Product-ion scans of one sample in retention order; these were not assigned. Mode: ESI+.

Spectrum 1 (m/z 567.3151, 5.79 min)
{167.072, 34 / 171.104, 28 / 177.055, 49 / 233.115, 28 / 251.126, 137 / 309.169, 35 / 351.180, 36 / 564.357, 224 / 565.369, 1000 / 567.320, 124}

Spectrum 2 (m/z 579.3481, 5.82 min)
{363.216, 80 / 437.251, 106 / 461.250, 77 / 463.270, 159 / 464.275, 67 / 519.292, 73 / 521.312, 114 / 576.324, 130 / 577.334, 1000 / 579.348, 894}

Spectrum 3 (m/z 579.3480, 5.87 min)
{363.215, 106 / 437.250, 78 / 461.250, 81 / 463.266, 246 / 505.276, 57 / 519.295, 75 / 521.309, 124 / 576.323, 152 / 577.334, 1000 / 579.350, 899}

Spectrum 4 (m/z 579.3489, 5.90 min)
{363.215, 130 / 364.218, 64 / 379.207, 69 / 437.252, 134 / 463.267, 251 / 519.293, 90 / 521.308, 134 / 576.320, 147 / 577.335, 981 / 579.349, 1000}

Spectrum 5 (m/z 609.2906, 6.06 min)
{125.096, 49 / 171.101, 43 / 209.080, 110 / 421.186, 107 / 423.199, 138 / 435.196, 59 / 606.333, 70 / 606.363, 88 / 607.342, 282 / 609.290, 1000}

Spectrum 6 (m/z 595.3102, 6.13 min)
{209.078, 155 / 227.129, 48 / 351.177, 43 / 377.196, 61 / 407.206, 93 / 409.218, 118 / 435.201, 98 / 592.341, 63 / 593.331, 335 / 595.311, 1000}

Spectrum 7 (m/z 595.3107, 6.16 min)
{209.078, 176 / 377.192, 84 / 407.204, 124 / 408.208, 75 / 409.219, 132 / 435.203, 94 / 592.315, 98 / 592.353, 83 / 593.330, 570 / 595.312, 1000}

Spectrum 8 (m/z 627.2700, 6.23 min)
{213.113, 151 / 227.128, 323 / 435.200, 101 / 436.201, 96 / 438.217, 110 / 439.167, 178 / 624.037, 403 / 624.308, 1000 / 625.316, 595 / 627.271, 285}

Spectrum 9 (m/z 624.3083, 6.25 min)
{209.079, 33 / 435.200, 41 / 437.214, 35 / 475.994, 22 / 477.989, 43 / 540.007, 108 / 558.017, 35 / 621.359, 22 / 622.029, 1000 / 624.309, 78}

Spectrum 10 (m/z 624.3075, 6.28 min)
{393.970, 21 / 455.988, 21 / 475.992, 26 / 477.989, 36 / 540.007, 115 / 558.018, 33 / 622.028, 1000 / 624.308, 24}

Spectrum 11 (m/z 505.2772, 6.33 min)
{163.074, 63 / 171.102, 53 / 249.146, 73 / 317.172, 1000 / 318.178, 251 / 335.214, 57 / 349.203, 71 / 502.279, 73 / 503.298, 995 / 505.277, 725}

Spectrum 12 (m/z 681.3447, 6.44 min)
{211.096, 50 / 227.129, 78 / 267.121, 76 / 437.215, 85 / 493.242, 172 / 678.365, 78 / 678.384, 76 / 679.354, 226 / 679.400, 225 / 681.347, 1000}

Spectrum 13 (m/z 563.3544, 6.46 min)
{335.183, 53 / 345.204, 70 / 405.226, 53 / 419.243, 62 / 421.253, 89 / 447.272, 167 / 505.313, 111 / 560.329, 123 / 561.336, 792 / 563.353, 1000}

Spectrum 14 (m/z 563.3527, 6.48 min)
{125.097, 52 / 363.216, 90 / 421.258, 93 / 445.256, 54 / 447.273, 182 / 503.292, 54 / 505.315, 90 / 560.332, 98 / 561.338, 977 / 563.354, 1000}

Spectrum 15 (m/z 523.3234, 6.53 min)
{109.064, 55 / 149.095, 64 / 163.113, 54 / 191.107, 56 / 211.094, 103 / 333.205, 130 / 335.220, 167 / 520.329, 219 / 521.307, 1000 / 523.323, 668}

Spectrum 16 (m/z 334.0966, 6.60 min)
{77.039, 34 / 105.034, 569 / 106.037, 33 / 149.060, 1000 / 150.064, 97 / 160.992, 152 / 179.002, 155 / 197.012, 159 / 215.023, 94 / 267.054, 25}

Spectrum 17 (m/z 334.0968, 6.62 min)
{77.040, 26 / 105.034, 596 / 106.037, 48 / 149.060, 1000 / 150.064, 99 / 160.991, 126 / 179.002, 111 / 197.012, 112 / 215.023, 78 / 267.055, 24}

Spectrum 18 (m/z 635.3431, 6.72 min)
{125.097, 99 / 227.128, 103 / 249.110, 185 / 333.207, 86 / 337.104, 127 / 409.221, 113 / 447.236, 100 / 632.364, 131 / 633.361, 941 / 635.343, 1000}

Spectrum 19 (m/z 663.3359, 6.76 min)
{211.095, 32 / 227.128, 45 / 249.110, 171 / 393.261, 26 / 437.215, 91 / 475.231, 154 / 476.235, 48 / 660.380, 29 / 661.390, 113 / 663.336, 1000}

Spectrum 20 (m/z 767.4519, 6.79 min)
{125.097, 33 / 211.095, 30 / 227.128, 55 / 353.230, 46 / 393.262, 51 / 437.215, 47 / 579.353, 85 / 764.423, 74 / 765.437, 294 / 767.454, 1000}

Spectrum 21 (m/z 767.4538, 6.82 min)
{125.096, 39 / 171.103, 55 / 227.129, 101 / 397.225, 41 / 437.215, 48 / 579.347, 119 / 580.349, 51 / 764.422, 145 / 765.429, 424 / 767.453, 1000}

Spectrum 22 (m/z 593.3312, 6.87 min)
{107.049, 159 / 149.059, 156 / 165.091, 148 / 187.113, 159 / 275.125, 314 / 395.203, 274 / 559.287, 321 / 590.336, 266 / 591.349, 1000 / 593.329, 954}

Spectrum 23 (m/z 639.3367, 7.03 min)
{125.096, 49 / 227.128, 70 / 423.199, 83 / 449.249, 49 / 451.231, 141 / 465.250, 75 / 636.372, 47 / 636.411, 49 / 637.357, 449 / 639.336, 1000}

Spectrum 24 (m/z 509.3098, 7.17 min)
{125.096, 98 / 176.992, 123 / 195.003, 172 / 313.272, 123 / 314.280, 64 / 347.221, 128 / 506.318, 143 / 507.290, 414 / 507.326, 524 / 509.309, 1000}

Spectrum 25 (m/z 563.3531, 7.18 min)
{227.130, 125 / 245.137, 89 / 275.127, 101 / 345.204, 278 / 419.240, 107 / 421.257, 92 / 447.271, 132 / 560.324, 88 / 561.340, 959 / 563.354, 1000}

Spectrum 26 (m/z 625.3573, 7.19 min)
{455.987, 29 / 475.993, 28 / 477.991, 53 / 540.006, 120 / 541.007, 23 / 558.015, 41 / 622.029, 1000 / 623.033, 265 / 623.369, 33 / 625.358, 91}

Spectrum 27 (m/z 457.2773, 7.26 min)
{93.075, 58 / 95.085, 85 / 105.070, 50 / 121.102, 50 / 137.097, 66 / 171.103, 79 / 351.220, 63 / 455.244, 61 / 455.342, 88 / 457.277, 1000}

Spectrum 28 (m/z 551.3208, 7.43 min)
{125.096, 71 / 153.092, 76 / 193.124, 121 / 209.077, 136 / 291.199, 68 / 391.210, 67 / 433.259, 70 / 548.360, 335 / 549.338, 517 / 551.321, 1000}

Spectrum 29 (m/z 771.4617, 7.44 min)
{125.097, 24 / 227.129, 62 / 415.232, 27 / 453.183, 24 / 475.264, 33 / 477.321, 27 / 641.288, 46 / 768.434, 124 / 769.453, 138 / 771.461, 1000}

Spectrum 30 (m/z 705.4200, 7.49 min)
{125.093, 35 / 127.075, 21 / 133.085, 30 / 177.114, 28 / 227.128, 54 / 245.139, 31 / 277.215, 23 / 702.425, 97 / 703.415, 200 / 705.421, 1000}

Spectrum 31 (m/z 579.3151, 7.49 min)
{193.122, 43 / 209.079, 215 / 227.131, 39 / 391.210, 147 / 392.215, 40 / 393.224, 116 / 435.198, 90 / 576.330, 162 / 577.335, 462 / 579.317, 1000}

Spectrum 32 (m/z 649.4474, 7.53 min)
{184.074, 35 / 227.124, 18 / 335.186, 21 / 363.216, 18 / 603.353, 17 / 617.373, 23 / 629.362, 22 / 646.397, 50 / 647.383, 197 / 649.449, 1000}

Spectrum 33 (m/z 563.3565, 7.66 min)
{249.111, 26 / 363.216, 36 / 421.259, 24 / 447.277, 31 / 505.315, 43 / 547.363, 25 / 560.329, 37 / 561.341, 442 / 561.398, 1000 / 563.358, 653}

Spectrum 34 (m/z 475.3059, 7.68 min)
{473.292, 88 / 473.345, 1000 / 475.305, 438}

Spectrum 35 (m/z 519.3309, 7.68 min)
{125.097, 25 / 223.132, 28 / 227.131, 28 / 245.138, 26 / 249.107, 26 / 481.351, 36 / 516.369, 35 / 517.319, 214 / 517.371, 1000 / 519.331, 823}

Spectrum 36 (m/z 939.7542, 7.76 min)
{339.221, 151 / 341.208, 41 / 345.239, 153 / 357.232, 319 / 358.238, 49 / 375.242, 176 / 639.487, 1000 / 640.491, 361 / 641.490, 95 / 937.551, 37}

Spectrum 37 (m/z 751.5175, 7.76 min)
{149.097, 5 / 227.128, 8 / 409.225, 6 / 449.283, 6 / 451.303, 7 / 453.309, 6 / 748.432, 19 / 749.442, 83 / 751.517, 1000}

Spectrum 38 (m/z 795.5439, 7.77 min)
{227.130, 11 / 495.327, 6 / 792.453, 21 / 793.373, 5 / 793.469, 57 / 795.543, 1000}

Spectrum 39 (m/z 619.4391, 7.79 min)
{321.241, 22 / 393.970, 31 / 413.978, 25 / 455.988, 35 / 475.996, 33 / 477.990, 66 / 540.006, 164 / 558.015, 51 / 617.368, 21 / 619.439, 1000}

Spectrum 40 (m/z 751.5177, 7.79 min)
{171.103, 5 / 748.435, 14 / 748.473, 15 / 749.447, 68 / 751.516, 1000}

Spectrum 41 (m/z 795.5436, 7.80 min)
{123.041, 6 / 227.129, 9 / 792.435, 16 / 792.478, 16 / 793.476, 43 / 795.543, 1000}

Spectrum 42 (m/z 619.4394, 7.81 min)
{351.961, 15 / 393.971, 27 / 415.974, 18 / 455.986, 24 / 475.994, 26 / 477.990, 50 / 540.006, 131 / 558.016, 45 / 617.370, 21 / 619.439, 1000}

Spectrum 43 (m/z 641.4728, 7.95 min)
{125.096, 46 / 151.113, 30 / 171.104, 34 / 227.127, 32 / 343.222, 1000 / 344.225, 227 / 345.205, 34 / 345.232, 46 / 638.399, 58 / 639.404, 144}

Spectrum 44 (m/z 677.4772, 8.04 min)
{145.103, 21 / 227.127, 22 / 333.165, 23 / 493.328, 33 / 519.285, 21 / 661.422, 22 / 674.393, 34 / 674.437, 54 / 675.411, 210 / 677.478, 1000}

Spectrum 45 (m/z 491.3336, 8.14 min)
{135.115, 42 / 177.132, 42 / 193.083, 39 / 205.117, 44 / 249.143, 49 / 307.153, 47 / 488.365, 617 / 489.316, 383 / 489.363, 141 / 491.335, 1000}

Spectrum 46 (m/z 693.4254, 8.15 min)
{107.088, 83 / 123.040, 113 / 140.070, 76 / 149.097, 70 / 171.114, 73 / 227.129, 107 / 291.197, 101 / 690.439, 211 / 691.434, 1000 / 693.425, 652}

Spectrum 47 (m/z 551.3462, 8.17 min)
{163.111, 53 / 171.099, 53 / 179.107, 47 / 193.120, 58 / 209.117, 65 / 227.138, 46 / 249.111, 59 / 321.240, 44 / 548.363, 509 / 549.373, 1000}

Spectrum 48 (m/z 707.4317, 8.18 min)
{107.085, 68 / 149.098, 65 / 167.105, 91 / 227.125, 76 / 351.171, 77 / 437.214, 85 / 517.313, 82 / 704.448, 325 / 705.429, 1000 / 707.438, 808}

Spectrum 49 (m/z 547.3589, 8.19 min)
{227.129, 33 / 319.224, 29 / 335.213, 26 / 435.276, 39 / 447.268, 23 / 544.333, 47 / 545.346, 425 / 545.402, 1000 / 547.359, 904}

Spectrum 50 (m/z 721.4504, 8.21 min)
{163.114, 75 / 167.103, 74 / 181.120, 57 / 227.127, 124 / 307.147, 71 / 463.301, 74 / 717.457, 139 / 718.462, 300 / 719.443, 840 / 721.453, 1000}

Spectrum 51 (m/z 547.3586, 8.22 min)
{121.101, 27 / 209.117, 24 / 233.116, 31 / 375.169, 28 / 435.272, 29 / 509.282, 59 / 544.336, 39 / 545.346, 772 / 545.401, 1000 / 547.360, 875}

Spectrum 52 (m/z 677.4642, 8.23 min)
{193.123, 84 / 227.130, 86 / 347.220, 89 / 561.351, 74 / 657.443, 76 / 674.365, 75 / 674.410, 165 / 675.411, 795 / 675.437, 813 / 677.467, 1000}

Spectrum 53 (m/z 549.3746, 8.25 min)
{249.146, 23 / 321.242, 18 / 375.171, 37 / 431.230, 20 / 509.281, 96 / 510.286, 27 / 546.350, 123 / 546.407, 111 / 547.361, 716 / 549.376, 1000}

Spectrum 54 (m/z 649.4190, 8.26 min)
{107.086, 52 / 149.130, 41 / 431.277, 48 / 491.330, 80 / 493.354, 47 / 531.266, 75 / 629.413, 55 / 646.402, 222 / 647.413, 1000 / 649.427, 816}

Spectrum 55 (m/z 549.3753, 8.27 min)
{125.096, 26 / 319.109, 34 / 375.172, 35 / 509.280, 98 / 509.324, 24 / 510.278, 32 / 546.349, 131 / 546.410, 73 / 547.359, 517 / 549.376, 1000}

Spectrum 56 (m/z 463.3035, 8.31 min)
{95.086, 63 / 109.101, 69 / 161.098, 58 / 293.195, 90 / 375.290, 59 / 385.268, 55 / 403.270, 65 / 461.296, 146 / 461.323, 214 / 463.304, 1000}

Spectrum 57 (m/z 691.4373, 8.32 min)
{95.089, 84 / 153.094, 114 / 227.129, 228 / 361.195, 87 / 375.221, 110 / 447.265, 80 / 531.332, 81 / 688.447, 205 / 689.427, 917 / 691.444, 1000}

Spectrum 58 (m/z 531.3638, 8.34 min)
{109.101, 76 / 147.118, 68 / 167.111, 72 / 233.114, 209 / 249.151, 100 / 261.147, 95 / 319.221, 74 / 321.243, 86 / 529.351, 557 / 531.367, 1000}

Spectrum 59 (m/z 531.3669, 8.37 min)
{125.096, 51 / 233.115, 281 / 234.119, 70 / 261.143, 87 / 319.190, 51 / 319.233, 57 / 321.241, 184 / 528.343, 63 / 529.345, 516 / 531.363, 1000}

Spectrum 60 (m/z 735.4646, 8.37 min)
{125.097, 75 / 167.106, 81 / 227.127, 105 / 280.164, 68 / 403.254, 68 / 731.440, 77 / 732.439, 195 / 732.491, 255 / 733.456, 989 / 735.464, 1000}

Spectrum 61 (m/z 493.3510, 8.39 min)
{109.102, 52 / 125.095, 39 / 163.073, 52 / 181.082, 42 / 209.077, 58 / 249.151, 55 / 447.308, 66 / 490.320, 93 / 491.334, 826 / 493.348, 1000}

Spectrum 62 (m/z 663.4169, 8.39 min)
{135.085, 96 / 136.061, 89 / 311.301, 100 / 317.171, 161 / 347.221, 97 / 505.326, 83 / 545.342, 158 / 547.363, 87 / 660.427, 238 / 661.415, 1000}

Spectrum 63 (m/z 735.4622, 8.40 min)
{140.072, 59 / 165.087, 69 / 209.116, 75 / 249.150, 59 / 251.128, 59 / 547.360, 167 / 717.449, 59 / 732.456, 260 / 733.477, 910 / 735.464, 1000}

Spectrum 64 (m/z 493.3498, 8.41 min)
{119.085, 57 / 135.115, 43 / 163.116, 54 / 167.069, 40 / 193.123, 49 / 211.094, 50 / 247.132, 41 / 490.328, 110 / 491.335, 719 / 493.349, 1000}

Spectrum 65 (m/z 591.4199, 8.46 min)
{81.071, 58 / 107.085, 45 / 263.161, 41 / 393.349, 38 / 411.364, 1000 / 412.366, 279 / 413.366, 83 / 588.358, 69 / 589.370, 278 / 589.427, 552}

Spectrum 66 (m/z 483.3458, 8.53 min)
{91.054, 44 / 111.082, 43 / 125.096, 61 / 149.128, 35 / 159.115, 38 / 297.247, 44 / 467.354, 36 / 480.344, 42 / 481.343, 106 / 483.344, 1000}

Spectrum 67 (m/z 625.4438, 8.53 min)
{331.955, 21 / 393.970, 27 / 455.989, 27 / 475.994, 26 / 477.988, 49 / 540.008, 117 / 541.010, 21 / 558.017, 39 / 622.029, 1000 / 623.031, 240}

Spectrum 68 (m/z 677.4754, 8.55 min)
{107.085, 55 / 137.097, 33 / 221.154, 31 / 363.218, 34 / 377.235, 65 / 391.212, 34 / 517.315, 45 / 674.431, 88 / 675.439, 454 / 677.477, 1000}

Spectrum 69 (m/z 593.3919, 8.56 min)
{293.173, 97 / 318.174, 94 / 393.355, 53 / 411.363, 410 / 412.362, 55 / 589.430, 51 / 590.383, 109 / 590.430, 383 / 591.389, 517 / 593.395, 1000}

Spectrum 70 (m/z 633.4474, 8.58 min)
{153.092, 33 / 317.169, 46 / 319.193, 30 / 321.240, 29 / 333.167, 119 / 334.172, 29 / 363.223, 36 / 630.401, 55 / 631.417, 578 / 633.450, 1000}

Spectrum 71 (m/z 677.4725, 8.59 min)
{109.100, 69 / 123.117, 68 / 200.955, 99 / 351.215, 89 / 377.189, 82 / 403.247, 78 / 405.228, 69 / 405.261, 71 / 674.436, 338 / 675.442, 1000}

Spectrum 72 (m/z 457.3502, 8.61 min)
{123.042, 26 / 123.080, 28 / 135.120, 28 / 149.133, 33 / 159.115, 31 / 421.345, 54 / 439.355, 27 / 455.311, 33 / 455.352, 90 / 457.350, 1000}

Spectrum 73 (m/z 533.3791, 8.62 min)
{95.087, 123 / 233.114, 827 / 234.118, 120 / 235.131, 140 / 321.232, 111 / 323.255, 317 / 324.259, 107 / 530.356, 194 / 531.365, 983 / 533.374, 1000}

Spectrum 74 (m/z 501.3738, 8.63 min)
{111.079, 22 / 149.095, 19 / 153.089, 18 / 161.097, 24 / 165.128, 22 / 321.242, 21 / 498.284, 35 / 499.366, 99 / 501.376, 1000}

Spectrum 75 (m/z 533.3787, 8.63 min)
{233.114, 937 / 234.114, 96 / 235.131, 100 / 261.144, 79 / 319.231, 91 / 321.239, 180 / 323.258, 261 / 530.357, 153 / 531.367, 1000 / 533.375, 691}

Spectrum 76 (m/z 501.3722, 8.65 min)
{93.070, 44 / 107.085, 30 / 123.116, 25 / 153.092, 39 / 181.084, 26 / 484.338, 33 / 499.305, 26 / 499.343, 56 / 499.371, 70 / 501.374, 1000}

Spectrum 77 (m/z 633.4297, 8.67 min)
{167.070, 52 / 317.174, 88 / 331.152, 56 / 333.166, 265 / 335.181, 47 / 347.219, 58 / 491.334, 69 / 630.405, 271 / 631.419, 863 / 633.431, 1000}

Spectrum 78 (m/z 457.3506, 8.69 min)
{109.104, 55 / 121.100, 34 / 125.097, 37 / 183.063, 29 / 205.125, 39 / 455.341, 60 / 457.351, 1000}

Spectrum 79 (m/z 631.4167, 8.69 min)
{151.115, 51 / 227.127, 54 / 275.127, 47 / 277.141, 74 / 333.169, 192 / 334.175, 86 / 628.382, 65 / 628.420, 48 / 629.404, 616 / 631.418, 1000}

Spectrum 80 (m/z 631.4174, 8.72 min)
{97.104, 58 / 167.104, 58 / 191.106, 65 / 317.169, 61 / 331.156, 44 / 333.169, 160 / 441.317, 41 / 628.412, 92 / 629.401, 535 / 631.418, 1000}

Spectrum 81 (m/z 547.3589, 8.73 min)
{133.065, 79 / 207.099, 67 / 233.112, 105 / 249.146, 92 / 293.204, 78 / 335.217, 67 / 403.242, 61 / 544.343, 116 / 545.343, 481 / 547.361, 1000}

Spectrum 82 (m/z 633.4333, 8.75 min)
{195.100, 50 / 289.143, 47 / 333.170, 127 / 335.192, 50 / 347.218, 45 / 630.362, 53 / 630.402, 171 / 630.439, 123 / 631.417, 867 / 633.434, 1000}

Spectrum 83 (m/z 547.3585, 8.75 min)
{119.085, 47 / 209.080, 56 / 217.087, 47 / 249.147, 77 / 275.165, 44 / 298.344, 64 / 544.375, 54 / 545.298, 52 / 545.349, 445 / 547.358, 1000}

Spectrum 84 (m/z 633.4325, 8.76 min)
{95.086, 54 / 305.138, 46 / 315.157, 47 / 333.168, 161 / 335.182, 73 / 431.283, 45 / 489.280, 56 / 630.411, 204 / 631.415, 910 / 633.432, 1000}

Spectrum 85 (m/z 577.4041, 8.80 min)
{180.990, 268 / 219.007, 73 / 235.003, 94 / 244.982, 107 / 262.997, 359 / 263.162, 96 / 263.997, 69 / 574.379, 118 / 575.392, 572 / 577.407, 1000}

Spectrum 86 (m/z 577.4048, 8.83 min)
{180.990, 183 / 234.998, 97 / 244.982, 84 / 262.995, 279 / 263.160, 61 / 279.156, 64 / 319.059, 80 / 574.369, 90 / 575.391, 401 / 577.408, 1000}

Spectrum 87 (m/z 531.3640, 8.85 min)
{155.110, 93 / 233.116, 208 / 313.275, 69 / 314.275, 67 / 321.238, 239 / 471.313, 59 / 528.329, 65 / 529.308, 56 / 529.350, 363 / 531.365, 1000}

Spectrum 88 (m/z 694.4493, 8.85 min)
{109.065, 53 / 152.116, 36 / 161.095, 37 / 227.126, 40 / 311.298, 48 / 313.269, 40 / 365.193, 42 / 691.488, 604 / 692.474, 262 / 694.447, 1000}

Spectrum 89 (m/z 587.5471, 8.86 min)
{80.948, 61 / 107.088, 53 / 171.097, 50 / 193.082, 59 / 289.140, 96 / 317.174, 266 / 558.009, 62 / 584.388, 66 / 585.383, 259 / 587.550, 1000}

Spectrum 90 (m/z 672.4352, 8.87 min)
{144.074, 34 / 195.101, 36 / 209.078, 38 / 227.130, 43 / 283.258, 46 / 317.174, 44 / 425.345, 37 / 669.434, 109 / 670.437, 115 / 672.436, 1000}

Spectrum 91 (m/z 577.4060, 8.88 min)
{265.140, 69 / 275.162, 38 / 279.158, 44 / 294.140, 37 / 335.219, 62 / 349.267, 42 / 574.377, 138 / 575.298, 39 / 575.386, 380 / 577.405, 1000}

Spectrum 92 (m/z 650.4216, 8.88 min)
{123.080, 32 / 207.100, 31 / 332.228, 31 / 351.174, 33 / 405.265, 32 / 531.364, 35 / 647.465, 411 / 648.420, 116 / 648.462, 200 / 650.422, 1000}

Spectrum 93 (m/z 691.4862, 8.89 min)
{109.100, 60 / 133.104, 49 / 140.069, 57 / 153.093, 43 / 181.086, 53 / 207.143, 53 / 547.370, 47 / 688.444, 122 / 689.462, 501 / 691.494, 1000}

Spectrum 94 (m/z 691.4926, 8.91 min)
{125.096, 62 / 133.104, 61 / 317.171, 44 / 347.221, 45 / 359.218, 121 / 631.423, 49 / 688.361, 44 / 688.446, 150 / 689.455, 462 / 691.495, 1000}

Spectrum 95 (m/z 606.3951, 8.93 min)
{123.044, 26 / 125.098, 25 / 149.099, 29 / 181.082, 23 / 249.110, 24 / 305.168, 26 / 359.216, 24 / 603.441, 665 / 604.448, 220 / 606.395, 1000}

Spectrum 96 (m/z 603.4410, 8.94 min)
{181.086, 36 / 305.171, 57 / 317.176, 70 / 345.246, 33 / 359.219, 38 / 427.357, 61 / 600.355, 34 / 601.370, 118 / 601.400, 110 / 603.442, 1000}

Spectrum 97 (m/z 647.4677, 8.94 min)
{195.101, 97 / 317.172, 85 / 333.165, 70 / 333.201, 96 / 345.207, 76 / 347.217, 64 / 363.212, 64 / 644.414, 224 / 645.423, 713 / 647.462, 1000}

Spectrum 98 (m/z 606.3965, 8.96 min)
{200.954, 30 / 263.162, 31 / 293.171, 29 / 305.174, 33 / 489.320, 30 / 535.338, 27 / 603.445, 546 / 604.387, 79 / 604.442, 266 / 606.395, 1000}

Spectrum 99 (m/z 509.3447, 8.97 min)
{179.107, 82 / 189.164, 109 / 209.076, 67 / 261.111, 65 / 313.276, 117 / 375.305, 65 / 453.339, 88 / 506.353, 132 / 507.338, 382 / 509.345, 1000}

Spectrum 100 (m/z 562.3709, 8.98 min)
{261.147, 72 / 263.164, 32 / 282.279, 165 / 299.309, 48 / 310.311, 137 / 311.311, 33 / 559.418, 360 / 560.333, 31 / 560.422, 187 / 562.369, 1000}

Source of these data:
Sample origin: Homo sapiens
Instrument: maXis
Study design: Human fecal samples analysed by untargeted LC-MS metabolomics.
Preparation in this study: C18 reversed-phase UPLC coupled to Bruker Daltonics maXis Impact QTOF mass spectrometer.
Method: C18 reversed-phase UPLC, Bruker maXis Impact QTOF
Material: feces
Project: ONR - Human- QTOF
Repository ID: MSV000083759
